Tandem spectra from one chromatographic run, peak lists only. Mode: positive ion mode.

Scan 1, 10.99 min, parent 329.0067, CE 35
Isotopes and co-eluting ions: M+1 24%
99.088 4
174.966 17
177.137 6
250.858 38
252.994 96
255.123 6
262.117 7
268.827 11
271.188 5
283.127 18
284.104 5
284.992 30
286.006 14
287.869 100
288.743 3
293.153 4
298.925 7
301.061 8
305.929 10
310.837 32
319.777 7
323.650 3

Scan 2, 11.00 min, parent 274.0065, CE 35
168.114 13
184.214 7
185.868 9
189.169 15
193.178 9
203.197 8
210.148 23
212.106 14
217.167 22
218.018 6
219.869 8
228.082 24
229.208 13
230.063 42
233.037 27
241.763 21
246.083 100
255.087 14
256.130 77
257.013 16
258.982 8
261.807 10

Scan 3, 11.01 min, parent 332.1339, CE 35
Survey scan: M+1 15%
108.117 3
152.105 7
170.189 8
314.162 100

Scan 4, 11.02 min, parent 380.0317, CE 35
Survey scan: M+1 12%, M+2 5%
310.006 2
311.886 100
335.954 2

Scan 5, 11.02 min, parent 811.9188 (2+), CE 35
666.372 11
667.149 5
680.281 48
681.067 19
722.540 3
723.207 14
728.611 5
736.781 100
737.512 39
788.619 25
794.108 7
801.906 3
802.552 6
995.538 4
1065.479 4
1066.517 8
1164.637 10
1165.567 15
1166.535 6
1221.525 4
1222.605 8
1223.586 3

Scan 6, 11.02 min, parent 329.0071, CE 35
163.086 2
175.006 20
176.965 13
181.205 3
187.177 9
204.993 3
238.999 9
251.028 41
252.869 84
265.049 4
268.791 10
283.058 29
284.270 9
285.074 35
286.105 16
287.913 100
297.355 7
299.191 4
300.938 8
307.953 2
311.182 26
312.030 3

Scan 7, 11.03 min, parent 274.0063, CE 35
135.143 9
160.139 13
186.956 18
190.178 26
191.176 16
192.016 10
196.236 9
200.246 15
203.145 22
204.003 20
210.132 10
212.073 25
227.924 63
230.065 35
231.134 19
233.061 40
244.740 14
246.133 75
246.968 11
255.189 47
256.157 100
258.975 35

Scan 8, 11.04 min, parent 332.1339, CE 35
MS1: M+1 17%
152.058 6
170.168 7
314.155 100

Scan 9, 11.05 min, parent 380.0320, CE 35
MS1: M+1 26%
311.876 100
335.963 2

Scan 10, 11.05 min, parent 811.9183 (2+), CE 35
308.104 2
666.226 7
667.018 4
680.338 36
681.150 14
722.938 12
728.130 5
736.950 100
737.980 8
788.354 15
789.115 7
793.717 6
802.116 7
995.503 3
1065.480 4
1066.505 6
1164.563 5
1165.556 15
1166.623 5
1221.557 2
1222.569 6
1223.579 2

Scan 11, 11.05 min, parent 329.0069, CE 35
99.130 4
165.985 5
175.136 23
176.985 11
195.199 7
238.986 4
250.985 32
253.000 100
268.898 6
283.057 17
284.158 5
284.960 22
285.989 14
287.134 10
287.975 90
293.108 5
299.056 5
300.907 6
305.702 15
310.320 7
311.087 27
319.066 5

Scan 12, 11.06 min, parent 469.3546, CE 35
213.211 9
307.073 16
322.219 6
327.056 4
333.131 6
372.946 9
377.039 7
378.168 5
378.985 27
396.373 5
406.972 6
410.854 8
413.169 8
423.187 52
425.284 9
425.917 5
432.474 20
437.012 11
450.965 100
452.068 22
453.405 11
454.128 5

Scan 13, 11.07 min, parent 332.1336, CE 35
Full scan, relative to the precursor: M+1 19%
152.063 7
170.084 8
314.082 100

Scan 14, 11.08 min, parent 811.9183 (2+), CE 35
666.258 15
666.971 5
680.279 48
681.112 22
723.098 17
728.219 5
736.779 100
737.532 44
788.518 25
789.594 4
793.421 4
794.027 9
802.172 10
995.505 4
1065.500 4
1066.493 9
1164.504 9
1165.546 18
1166.598 8
1221.572 3
1222.552 8
1223.547 3

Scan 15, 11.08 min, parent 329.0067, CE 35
99.028 6
174.963 23
176.975 9
187.208 14
216.987 6
247.173 6
251.089 67
252.982 80
264.780 5
268.924 15
272.793 5
283.085 24
284.290 4
284.992 42
286.076 11
287.908 100
297.150 8
299.038 5
300.981 16
310.365 13
311.100 29
320.399 7

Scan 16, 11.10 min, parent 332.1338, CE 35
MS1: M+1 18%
108.129 2
152.152 7
170.185 8
314.109 100

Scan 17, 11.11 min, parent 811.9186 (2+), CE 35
666.320 13
667.109 4
680.257 50
680.993 17
722.485 4
723.181 14
728.123 6
736.763 100
737.531 39
788.401 19
789.089 9
793.327 5
794.001 8
802.175 10
995.472 5
1065.573 4
1066.485 8
1164.565 7
1165.553 18
1166.557 6
1221.503 3
1222.556 9

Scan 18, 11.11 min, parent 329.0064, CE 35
174.904 19
177.035 11
187.128 17
213.178 4
240.215 4
250.957 46
252.985 92
254.976 8
265.081 8
269.062 18
283.023 38
285.013 40
286.131 14
287.136 6
287.999 100
288.858 4
292.995 4
297.003 4
301.022 17
305.997 10
310.887 48
313.954 4

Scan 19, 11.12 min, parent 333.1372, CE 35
152.133 4
153.201 4
170.085 5
171.175 5
314.238 19
315.147 100

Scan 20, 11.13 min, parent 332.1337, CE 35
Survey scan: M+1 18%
152.123 7
170.092 8
314.116 100

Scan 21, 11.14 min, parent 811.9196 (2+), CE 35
666.249 9
667.057 3
680.277 36
680.903 13
681.541 3
722.810 9
723.635 4
728.101 4
736.978 100
738.076 10
788.357 9
789.021 8
793.717 8
794.527 4
801.826 3
802.577 4
1065.512 3
1066.488 5
1164.568 6
1165.572 14
1166.595 6
1222.595 5

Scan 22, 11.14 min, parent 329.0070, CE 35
99.044 4
175.075 19
177.041 8
180.952 3
187.137 13
212.952 3
223.107 4
236.237 4
250.870 49
252.942 100
269.061 11
283.212 25
284.847 54
285.980 8
288.078 63
291.247 3
299.059 4
301.082 8
305.782 18
311.017 32
316.814 3
318.683 4

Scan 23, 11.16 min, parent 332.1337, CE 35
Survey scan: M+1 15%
108.087 2
152.127 6
170.062 7
314.149 100

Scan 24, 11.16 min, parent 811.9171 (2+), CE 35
666.201 9
666.997 3
680.240 32
680.899 10
681.591 3
722.971 12
728.070 4
737.016 100
788.402 14
789.114 7
793.687 7
794.492 2
802.188 5
995.473 3
1065.509 2
1066.530 5
1067.505 2
1164.567 6
1165.549 13
1166.548 5
1221.647 3
1222.562 6

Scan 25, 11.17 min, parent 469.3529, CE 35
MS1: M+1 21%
277.111 7
351.994 8
363.214 10
370.928 8
373.091 11
377.055 10
379.266 20
393.027 11
407.155 16
409.030 13
412.917 9
422.798 14
424.397 19
425.137 17
428.014 10
432.944 14
437.273 13
437.924 25
438.675 9
445.427 18
451.103 100
453.058 8

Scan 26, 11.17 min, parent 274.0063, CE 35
146.951 11
163.129 7
165.172 9
176.209 10
186.036 8
198.179 10
200.110 9
202.213 14
205.101 7
211.991 18
213.126 8
220.942 10
228.048 26
230.133 12
230.916 17
231.790 8
233.227 11
242.940 14
245.923 100
256.279 36
258.977 20
272.172 7

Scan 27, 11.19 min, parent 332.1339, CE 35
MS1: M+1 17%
152.143 7
170.180 7
314.158 100

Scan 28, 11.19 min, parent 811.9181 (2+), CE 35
666.276 9
667.099 5
680.246 39
681.043 19
722.792 8
723.593 5
728.235 5
736.974 100
737.984 11
788.325 13
789.048 10
793.724 7
794.552 3
802.225 7
995.594 3
1065.453 3
1066.463 7
1164.676 8
1165.556 14
1166.531 5
1221.742 3
1222.665 6

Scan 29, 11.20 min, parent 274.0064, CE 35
108.987 25
163.104 26
177.166 26
184.073 28
186.221 13
202.213 45
210.208 13
218.231 18
228.061 36
229.971 80
232.039 18
233.055 70
237.181 16
238.067 15
244.148 18
246.062 38
246.922 22
254.033 25
256.055 100
257.717 15
258.933 54
260.113 20

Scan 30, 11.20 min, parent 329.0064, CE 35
174.992 11
177.065 7
187.173 14
227.105 4
228.943 3
234.900 2
240.963 2
250.972 37
252.987 84
256.989 3
265.067 9
269.320 3
271.139 5
283.084 25
284.996 32
286.055 9
287.931 100
300.981 6
305.328 4
306.051 10
310.265 11
311.228 22

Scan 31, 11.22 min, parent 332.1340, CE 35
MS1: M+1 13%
108.077 2
152.143 6
170.093 7
314.141 100

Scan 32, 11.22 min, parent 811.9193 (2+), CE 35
666.281 10
667.042 6
680.325 49
681.055 15
722.797 10
723.574 6
728.180 7
736.838 100
737.619 33
788.414 16
789.071 8
793.715 9
794.628 4
802.262 8
995.434 4
1065.485 4
1066.488 8
1164.667 9
1165.548 16
1166.532 6
1222.608 7
1223.638 3

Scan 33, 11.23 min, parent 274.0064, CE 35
149.110 22
168.040 8
171.999 13
177.211 9
189.112 19
193.095 7
199.213 8
202.095 10
210.215 14
211.976 9
217.258 17
218.117 10
228.229 33
229.974 27
232.857 29
238.141 7
245.877 62
246.908 8
255.301 34
255.957 100
258.292 17
259.233 18

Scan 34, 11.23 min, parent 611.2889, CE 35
195.083 15
196.131 8
236.157 6
237.234 4
365.241 6
366.227 11
367.291 4
368.204 6
369.179 9
397.228 40
398.244 90
399.165 15
434.247 3
436.292 6
437.195 12
448.186 39
449.206 100
450.211 14
578.328 27
579.269 8
592.285 3
593.217 4

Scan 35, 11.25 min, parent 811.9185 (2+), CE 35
666.201 13
667.039 8
680.267 57
680.994 23
723.041 19
723.968 3
728.030 6
736.782 100
737.476 48
788.602 26
789.597 4
793.866 14
802.507 7
995.485 4
1065.611 6
1066.514 7
1164.568 8
1165.596 18
1166.555 7
1221.568 3
1222.629 9
1223.672 3

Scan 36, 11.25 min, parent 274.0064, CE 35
161.955 8
168.056 9
172.137 8
173.906 8
176.173 10
185.240 8
186.160 10
189.140 8
190.244 9
191.142 17
199.999 9
201.994 21
203.139 14
214.082 10
227.982 32
229.959 54
233.029 17
242.995 13
246.106 58
256.188 100
258.008 15
259.000 11

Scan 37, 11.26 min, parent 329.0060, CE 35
175.076 13
176.903 4
187.148 7
226.924 4
230.825 4
233.252 4
251.009 41
252.987 85
254.850 4
256.937 4
269.028 13
270.155 5
283.104 32
284.883 31
285.872 20
287.829 100
297.309 9
300.017 4
301.044 12
305.768 9
311.251 22
319.073 4

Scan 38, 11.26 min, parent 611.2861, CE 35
195.128 14
196.109 7
236.217 6
237.283 5
365.178 7
366.186 12
367.273 5
368.254 7
369.226 9
397.215 40
398.223 100
399.284 17
435.259 3
436.217 8
437.164 13
448.177 40
449.156 97
450.323 19
578.202 36
579.218 9
592.248 3
593.256 4

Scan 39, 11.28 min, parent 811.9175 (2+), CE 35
308.150 2
666.321 12
667.062 4
680.273 43
681.026 17
722.839 10
723.518 5
728.170 5
736.842 100
737.616 31
788.562 23
793.712 8
794.595 2
802.264 10
995.349 3
1065.410 4
1066.443 7
1164.560 7
1165.575 17
1166.599 6
1221.508 3
1222.600 7

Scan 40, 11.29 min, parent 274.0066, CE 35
154.126 12
163.103 12
172.001 8
176.178 7
183.934 8
190.158 13
191.092 11
212.133 34
217.174 14
228.009 61
230.113 27
232.083 22
233.154 55
242.191 27
242.917 20
246.149 28
252.856 26
255.185 40
256.023 100
257.036 19
259.078 32
264.880 14

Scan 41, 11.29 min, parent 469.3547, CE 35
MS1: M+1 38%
204.969 8
256.899 11
273.840 6
277.129 25
295.230 15
322.886 7
337.364 11
352.997 9
371.044 9
379.119 45
395.011 14
406.425 16
407.215 9
411.151 7
413.107 14
423.181 47
433.065 12
437.045 21
441.054 27
448.494 6
450.915 100
452.889 34

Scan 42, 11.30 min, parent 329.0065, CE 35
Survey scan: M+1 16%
99.073 4
166.139 8
166.917 4
175.052 19
177.045 9
187.191 11
225.052 6
226.974 5
250.909 45
252.925 100
257.091 5
269.173 5
282.139 4
283.067 28
285.091 8
286.043 24
287.927 93
301.023 9
305.856 5
308.922 6
310.245 9
311.117 37

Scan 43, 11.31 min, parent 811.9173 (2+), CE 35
666.013 6
666.616 8
680.340 48
681.077 14
723.087 16
728.226 7
736.849 100
737.558 33
788.535 24
793.363 3
794.032 9
802.345 10
995.536 3
1065.505 4
1066.508 7
1067.534 3
1164.543 8
1165.544 17
1166.553 6
1221.573 4
1222.575 8
1223.642 3

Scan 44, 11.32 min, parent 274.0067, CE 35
135.137 16
163.036 16
175.132 7
177.219 10
199.991 19
201.166 9
203.145 10
212.112 18
214.168 11
217.255 52
228.032 13
229.066 14
230.198 23
232.731 15
240.014 7
244.768 18
246.029 100
248.058 7
250.797 12
255.185 39
255.889 47
259.073 22

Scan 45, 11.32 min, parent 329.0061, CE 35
166.159 44
167.093 4
174.999 16
176.996 15
179.025 4
187.214 21
231.141 6
235.248 4
238.919 7
250.964 44
252.956 81
264.747 10
268.917 7
283.062 19
284.883 35
286.199 7
287.981 100
299.047 4
300.826 10
303.018 4
305.819 19
310.969 50

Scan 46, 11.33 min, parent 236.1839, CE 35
151.115 8
166.119 100
189.851 3
208.046 3
213.051 3
218.143 5
221.030 5

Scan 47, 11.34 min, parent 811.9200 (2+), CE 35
308.271 4
666.246 14
667.129 4
680.293 49
681.133 15
723.053 17
723.939 3
728.575 4
736.796 100
737.508 40
788.601 29
793.629 11
794.557 4
802.173 10
995.427 4
1065.495 4
1066.530 8
1164.624 8
1165.556 18
1166.586 7
1222.579 8
1223.617 4

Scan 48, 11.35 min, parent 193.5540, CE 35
59.054 4
114.055 18
117.094 21
123.075 12
133.008 6
135.121 8
136.158 3
137.014 17
146.937 51
149.017 94
150.056 14
151.143 8
151.950 56
153.059 17
161.202 10
165.054 23
166.012 9
175.118 100
175.905 53
176.979 99
177.984 81
179.013 10

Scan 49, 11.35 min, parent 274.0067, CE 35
135.157 8
162.942 14
172.103 19
176.974 11
181.969 12
192.221 12
203.221 16
207.997 14
212.209 26
216.070 10
217.069 8
228.003 13
230.178 22
231.908 14
233.075 38
246.093 73
250.285 8
255.245 56
256.065 100
257.803 8
258.872 8
264.834 15

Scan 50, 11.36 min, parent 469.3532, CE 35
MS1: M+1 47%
210.213 5
275.015 5
321.165 29
324.992 7
335.951 4
352.273 5
364.717 22
375.830 5
379.008 16
381.113 4
406.181 4
407.173 4
422.936 100
423.857 20
427.909 5
433.076 4
434.085 4
437.134 15
446.131 4
451.001 30
452.025 6
453.068 5

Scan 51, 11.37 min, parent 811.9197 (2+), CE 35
666.270 11
666.984 4
680.423 55
681.432 6
722.845 13
723.605 6
727.872 4
728.666 3
736.452 15
737.082 100
738.007 7
788.350 14
789.062 9
793.603 9
802.311 7
1065.542 3
1066.501 6
1164.566 7
1165.554 17
1166.556 7
1222.605 7
1223.588 3

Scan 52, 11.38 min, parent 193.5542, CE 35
59.008 7
74.101 4
81.027 4
109.115 11
114.144 9
117.119 19
133.045 10
135.135 10
137.034 15
146.978 25
148.968 97
149.999 14
152.058 47
160.901 11
162.997 4
165.078 23
166.053 6
175.062 83
175.905 66
176.927 100
178.063 78
179.009 16

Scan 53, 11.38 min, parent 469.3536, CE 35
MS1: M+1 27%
254.917 5
274.018 4
307.119 7
321.026 19
321.871 4
323.192 4
333.042 7
334.871 4
353.078 7
365.667 5
375.853 5
377.162 5
379.245 14
405.055 5
422.997 100
423.980 22
425.103 9
432.894 4
437.179 9
450.921 17
453.025 5
453.854 5

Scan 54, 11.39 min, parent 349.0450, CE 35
136.114 9
202.005 3
205.174 3
209.037 3
214.938 3
221.126 4
231.252 3
231.966 16
246.984 14
249.222 5
257.726 6
259.050 7
261.112 3
262.852 5
276.853 6
283.080 5
302.099 8
303.164 100
304.094 3
304.869 4
320.999 9
330.982 27

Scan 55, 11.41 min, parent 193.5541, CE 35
114.013 17
115.088 6
116.899 11
123.142 14
131.158 6
133.126 10
135.063 11
136.980 21
147.007 31
148.940 87
149.978 11
151.963 52
153.041 34
160.997 17
165.057 10
165.971 17
173.166 6
175.106 100
175.938 84
176.976 95
177.986 75
179.050 11

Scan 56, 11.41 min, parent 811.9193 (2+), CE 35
666.247 11
667.006 6
680.245 47
681.031 19
722.840 12
723.588 5
728.152 5
736.776 100
737.511 46
788.545 25
793.728 11
794.596 3
802.231 9
995.513 4
1065.534 4
1066.536 7
1164.628 9
1165.580 19
1166.573 7
1221.622 3
1222.669 10
1223.533 4

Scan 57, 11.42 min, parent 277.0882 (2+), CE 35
129.247 12
143.116 11
155.003 8
157.036 6
171.169 15
175.073 18
186.978 13
189.015 35
199.097 18
204.965 100
207.021 6
210.979 35
213.194 16
216.926 47
228.874 6
231.021 38
235.116 96
236.094 10
247.431 8
248.936 13
253.959 7
259.098 45

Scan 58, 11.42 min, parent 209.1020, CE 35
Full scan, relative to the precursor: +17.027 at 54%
149.113 2
153.147 5
163.074 3
165.087 3
167.908 2
177.038 4
181.170 6
188.088 3
191.082 49
193.007 100
195.098 3

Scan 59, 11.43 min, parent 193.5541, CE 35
105.146 4
109.110 4
114.107 11
117.060 29
123.015 5
133.026 10
137.077 17
138.182 3
147.017 50
148.139 3
148.992 78
149.968 6
152.016 34
152.953 14
161.073 14
163.957 4
165.150 27
175.065 90
176.044 58
177.101 100
177.979 51
179.075 10

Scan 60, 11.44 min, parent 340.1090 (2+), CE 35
127.101 3
145.110 11
162.980 22
191.864 5
208.821 10
212.918 20
235.898 100
293.947 4
296.016 5
316.890 34
365.027 4
424.945 30
471.027 74

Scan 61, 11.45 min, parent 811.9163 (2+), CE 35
666.272 15
666.959 6
680.342 61
681.067 20
681.879 5
722.792 10
723.516 8
728.120 5
736.832 100
737.567 63
788.545 27
789.663 5
793.741 10
794.483 6
802.270 10
1065.512 5
1066.519 7
1164.485 8
1165.544 23
1166.580 6
1222.646 8
1223.696 5

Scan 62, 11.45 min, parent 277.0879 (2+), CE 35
129.032 10
143.071 9
155.088 21
171.158 12
175.012 12
187.080 26
189.046 56
198.953 22
201.148 9
205.024 100
207.001 10
210.950 23
213.128 7
217.073 47
231.025 53
232.890 26
235.174 90
236.086 12
241.026 7
249.171 9
258.549 6
259.201 27

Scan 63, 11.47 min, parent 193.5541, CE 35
83.103 3
97.084 5
106.140 3
114.088 11
116.973 24
133.065 17
136.982 29
146.113 7
147.002 27
149.044 67
149.933 13
152.028 34
153.075 10
161.105 26
162.075 3
165.111 24
166.064 6
175.109 70
176.031 49
177.032 100
178.077 50
179.113 19

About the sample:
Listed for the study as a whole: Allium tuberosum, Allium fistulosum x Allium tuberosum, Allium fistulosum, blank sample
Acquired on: LTQ-FT (Thermo Fisher Scientific)
Sample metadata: tissue: leaf; organism: Allium tuberosum; cultivar: Kinumidori
Study: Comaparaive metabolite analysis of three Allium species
